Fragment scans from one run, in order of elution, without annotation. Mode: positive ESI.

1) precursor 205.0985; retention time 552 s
105.111:9 131.002:6 149.133:30 152.186:7 163.114:6 163.962:27 187.171:100 187.976:8 200.003:8 201.056:6

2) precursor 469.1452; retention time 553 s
395.449:13 409.141:40 412.273:16 432.762:17 434.360:20 439.248:12 441.087:18 450.355:81 451.367:100 452.265:23

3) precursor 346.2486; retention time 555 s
200.206:6 205.213:4 226.257:4 235.185:6 261.064:9 302.068:9 319.143:4 328.279:13 329.139:14 346.253:100

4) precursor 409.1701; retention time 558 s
320.245:14 321.134:14 323.880:26 349.263:15 351.269:56 373.218:21 377.156:20 381.864:14 391.295:100 392.106:28

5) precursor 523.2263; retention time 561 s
351.037:5 438.490:5 449.192:7 462.538:11 463.243:17 465.062:39 479.116:9 491.093:5 505.191:100 506.183:18

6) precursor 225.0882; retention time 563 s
105.095:22 123.076:5 149.108:4 179.220:9 183.117:8 184.001:7 189.191:16 197.186:11 207.143:100 209.115:8

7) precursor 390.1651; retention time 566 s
105.032:5 149.034:7 161.034:12 205.097:8 239.044:6 333.131:13 334.134:25 335.040:100

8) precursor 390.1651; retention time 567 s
325.109:15 329.197:5 334.219:9 372.097:100 373.056:28

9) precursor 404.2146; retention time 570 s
341.200:48 344.084:38 346.131:13 359.425:13 368.155:13 374.239:15 376.028:20 386.284:67 387.225:100 395.696:31

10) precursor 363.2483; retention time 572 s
99.117:22 148.998:17 246.992:100 265.152:24 303.175:5 305.162:4 327.190:4 345.164:25 346.261:5

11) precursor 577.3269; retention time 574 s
185.002:6 415.271:100 416.261:29 517.169:4 519.406:5 559.354:4 560.392:3

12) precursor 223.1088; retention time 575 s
117.053:7 145.121:14 163.182:5 177.043:19 178.890:9 181.043:10 195.210:7 205.109:100 206.996:32

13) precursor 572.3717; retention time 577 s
373.009:8 383.217:68 512.071:17 513.040:12 514.762:15 529.113:8 531.195:58 532.132:10 554.280:35 555.385:100

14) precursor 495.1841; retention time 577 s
127.014:12 179.044:11 181.023:29 195.039:9 283.105:17 313.115:51 329.111:8 369.177:96 439.122:100 495.183:76

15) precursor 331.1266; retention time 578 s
98.983:3 101.058:7 175.013:100 227.043:8 231.075:17 275.064:15 331.126:42

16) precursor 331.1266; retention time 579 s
174.933:50 181.004:5 227.051:10 231.055:31 251.126:5 252.978:30 254.973:18 275.002:100 303.154:7 313.164:30

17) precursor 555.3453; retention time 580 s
415.172:29 469.064:39 470.200:69 495.171:59 497.259:40 498.934:77 510.962:38 537.223:70 538.233:100 546.721:65

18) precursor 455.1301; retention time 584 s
266.186:27 332.980:26 375.264:82 381.272:29 395.244:75 407.141:24 419.259:30 436.183:37 437.284:100 438.374:41

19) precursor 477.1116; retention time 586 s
309.072:8 391.921:16 393.055:17 403.016:9 417.096:17 421.166:100 459.216:91 460.276:56 468.854:35 473.554:13

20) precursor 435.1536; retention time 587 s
98.983:86 147.078:23 147.115:12 210.947:11 244.994:12 245.997:10 246.998:17 323.029:8 379.091:15 435.153:100

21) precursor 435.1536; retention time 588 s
210.883:9 320.896:31 322.019:9 322.881:100 324.825:28 377.205:11 378.128:6 379.124:26 390.081:8 403.119:64

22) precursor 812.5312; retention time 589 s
207.899:58 454.303:6 535.469:3 605.606:41 627.639:100 714.664:38 725.558:58 751.207:4 752.286:3 794.660:4

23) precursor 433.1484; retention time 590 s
98.983:10 147.115:10 210.947:2 215.140:3 223.048:3 244.994:18 279.111:3 321.024:8 377.086:13 433.148:100

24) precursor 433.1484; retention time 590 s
215.059:10 222.990:9 245.028:14 279.043:30 318.915:5 320.914:66 322.871:25 335.140:17 377.067:100 388.205:13

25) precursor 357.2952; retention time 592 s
105.032:57 115.037:24 215.176:9 227.922:18 247.166:16 261.180:9 267.964:30 275.197:9 316.854:100 326.849:22

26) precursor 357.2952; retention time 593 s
114.976:31 132.932:29 221.160:9 227.029:26 235.096:15 237.082:9 245.092:100 339.125:96 340.112:10 340.956:70

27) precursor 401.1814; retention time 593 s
105.032:29 105.097:24 106.893:21 128.952:36 172.042:22 195.133:37 361.958:100 371.959:29 383.325:68

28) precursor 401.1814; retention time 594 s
257.086:29 265.080:13 271.285:12 301.300:29 327.163:26 341.171:27 343.253:14 369.186:13 383.310:100 384.181:16

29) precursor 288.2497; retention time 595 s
106.085:100 177.065:4 178.068:13 227.197:37 270.238:5 288.249:29

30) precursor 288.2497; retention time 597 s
106.088:100 178.138:6 227.144:48 230.063:4 270.260:24 271.165:18

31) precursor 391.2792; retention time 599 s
113.058:32 148.961:97 150.048:41 167.061:22 262.231:29 279.164:52 280.126:100 337.106:12 374.153:71 375.252:22

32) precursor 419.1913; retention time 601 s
127.059:73 148.964:17 275.054:100 293.151:44 301.039:14 344.852:9 360.913:5 363.181:14 401.303:27 402.361:5

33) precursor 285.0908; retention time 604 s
165.138:16 225.134:22 229.101:26 239.224:32 241.108:88 243.100:24 253.175:23 257.304:20 267.245:100 269.019:27

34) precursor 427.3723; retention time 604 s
101.058:49 111.043:100 129.053:62 147.063:6 269.208:4 318.850:4 409.223:14

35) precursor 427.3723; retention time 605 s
111.060:4 128.950:12 140.994:3 269.099:100 287.156:26 367.014:15 396.135:3 409.181:11 410.230:6

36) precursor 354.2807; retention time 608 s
103.021:100 175.029:98 337.084:57

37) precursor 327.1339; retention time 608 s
91.053:7 105.032:100 129.068:7 207.114:12 249.087:7 327.133:10

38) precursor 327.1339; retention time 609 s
105.017:88 129.035:7 205.042:38 207.030:100 221.181:3 249.047:9 250.994:15 309.176:14

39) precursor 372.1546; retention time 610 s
128.998:10 242.213:11 251.990:10 259.227:13 260.173:34 325.145:100 330.057:10 354.238:14 355.168:15 356.090:22

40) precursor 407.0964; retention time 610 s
105.032:6 105.068:3 141.067:5 165.028:9 177.028:15 227.043:4 239.043:14 275.004:3 351.034:94 407.095:100

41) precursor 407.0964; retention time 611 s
344.178:48 347.221:30 349.169:25 351.115:97 361.334:12 362.710:20 372.202:26 375.238:15 388.750:39 389.371:100

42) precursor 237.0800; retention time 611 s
116.967:100 134.977:11 195.033:94 227.922:3

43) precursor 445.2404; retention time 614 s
223.007:6 248.203:9 323.214:6 387.680:6 392.266:9 415.235:7 427.331:31 429.163:100 434.075:22 436.985:6

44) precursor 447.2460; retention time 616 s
163.049:6 179.033:7 259.006:6 297.120:6 353.183:60 356.896:8 358.893:24 391.103:100 407.783:49 417.779:6

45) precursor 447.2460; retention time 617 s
141.048:20 289.164:24 307.281:9 353.173:44 386.986:9 391.078:100 403.320:5 429.148:17 430.093:11 431.123:15

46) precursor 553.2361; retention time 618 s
365.221:7 372.162:7 409.099:6 493.079:15 494.437:6 495.215:100 511.293:10 534.574:13 535.329:24 536.181:17

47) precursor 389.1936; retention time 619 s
221.088:16 222.065:23 298.139:7 326.170:5 331.115:6 332.108:32 333.100:100 344.202:5 371.200:18 372.302:15

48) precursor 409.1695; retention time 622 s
245.122:20 335.200:12 349.274:26 356.346:11 363.289:28 366.182:11 367.355:12 374.327:13 391.228:100 392.336:99

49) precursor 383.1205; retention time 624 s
105.033:3 109.100:6 247.069:100 263.063:4 316.851:4 318.853:5 327.073:4 328.848:3 342.850:6 365.141:3

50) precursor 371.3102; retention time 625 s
101.058:18 105.032:61 111.043:29 116.966:44 129.053:24 191.083:27 195.033:100 205.098:28 233.092:9 268.260:25

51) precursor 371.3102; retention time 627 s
128.984:24 147.068:14 241.074:28 249.050:15 259.137:100 268.251:13 315.102:26 329.107:10 353.165:31 354.950:18

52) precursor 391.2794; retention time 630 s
113.040:31 148.970:79 166.960:18 261.036:30 279.113:100 373.204:13

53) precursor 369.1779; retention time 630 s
175.013:7 257.053:19 313.115:100 327.073:11 369.177:4

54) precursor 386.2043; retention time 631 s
103.074:13 105.032:100 116.990:4 124.837:5 128.951:5 156.848:5 247.108:8 279.191:5 297.239:16 320.850:5

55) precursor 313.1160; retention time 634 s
83.039:25 174.972:16 193.179:12 205.218:9 239.181:7 253.272:15 257.012:100 267.195:11 271.250:9 295.219:19

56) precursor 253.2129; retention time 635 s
111.054:5 165.143:4 179.158:4 193.072:13 195.038:11 197.164:7 207.187:11 210.950:15 217.105:27 235.136:100

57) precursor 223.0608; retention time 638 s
105.032:38 117.068:2 145.063:8 164.955:3 181.099:2 205.098:4 207.029:44 209.009:26 210.987:1 223.061:100

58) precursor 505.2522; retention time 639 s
108.043:27 184.884:3 184.993:3 195.000:11 311.251:5 343.124:9 353.180:7 425.165:11 447.199:100 505.260:5

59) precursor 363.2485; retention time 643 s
148.968:22 195.049:11 247.057:100 257.317:8 265.117:16 303.043:5 304.883:5 321.117:6 345.205:39 346.225:10

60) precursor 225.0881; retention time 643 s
105.032:100 147.042:5 166.955:6 197.093:4 207.171:5 209.026:14 211.005:7 225.088:43

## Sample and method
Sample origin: Homo sapiens
Mass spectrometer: LTQ Orbitrap Velos
Study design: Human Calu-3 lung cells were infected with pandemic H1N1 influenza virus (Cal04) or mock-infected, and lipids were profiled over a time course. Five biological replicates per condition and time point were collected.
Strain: Calu-3
Material: cultured lung cells, lipid extract
Extract: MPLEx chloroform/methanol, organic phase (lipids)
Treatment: mock infection
Method: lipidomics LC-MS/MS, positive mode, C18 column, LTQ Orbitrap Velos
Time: 24 h
Project: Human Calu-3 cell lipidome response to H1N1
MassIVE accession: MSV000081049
